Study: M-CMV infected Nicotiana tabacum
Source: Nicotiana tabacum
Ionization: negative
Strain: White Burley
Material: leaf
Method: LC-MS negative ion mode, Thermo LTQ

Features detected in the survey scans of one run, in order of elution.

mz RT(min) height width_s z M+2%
536.6 0.65 5.0e3 2 1 -
300.9 0.65 5.0e3 2 - -
299.8 0.65 4.5e3 2 - -
462.7 0.65 4.3e3 1 - -
464.7 0.65 4.3e3 3 - -
245.0 0.65 2.6e4 3 - -
246.0 0.65 1.4e4 3 - -
282.9 0.65 1.2e4 3 - -
421.0 0.65 6.2e3 3 1 -
444.8 0.65 4.6e3 2 - -
145.1 0.66 1.6e5 3 - -
324.0 0.66 4.8e3 2 - -
332.1 0.67 1.0e5 2 1 5
249.1 0.67 8.4e4 3 1 4
370.0 0.67 2.9e4 2 1 -
286.0 0.67 2.7e4 2 1 18
149.1 0.67 2.4e4 3 1 -
318.2 0.67 2.0e4 2 1 -
268.0 0.67 2.0e4 2 - -
118.1 0.67 1.7e4 3 - -
248.2 0.67 1.7e4 3 - -
305.2 0.67 1.3e4 2 - -
369.0 0.67 1.2e4 2 - -
329.1 0.67 1.1e4 2 - -
102.1 0.67 1.1e4 10 - -
595.1 0.67 8.4e3 1 1 -
230.1 0.67 7.7e3 2 - -
557.0 0.67 7.5e3 3 1 -
449.0 0.67 6.7e3 3 1 -
284.1 0.67 6.4e3 5 - -
594.2 0.67 6.2e3 2 - -
408.0 0.67 5.9e3 2 - -
635.1 0.67 5.7e3 2 - -
322.1 0.67 5.4e3 4 - -
553.8 0.67 5.2e3 2 1 -
270.1 0.67 5.2e3 5 - -
387.1 0.67 5.1e3 2 1 -
448.0 0.67 4.3e3 2 - -
219.1 0.67 4.2e3 5 - -
229.0 0.67 4.0e3 6 - -
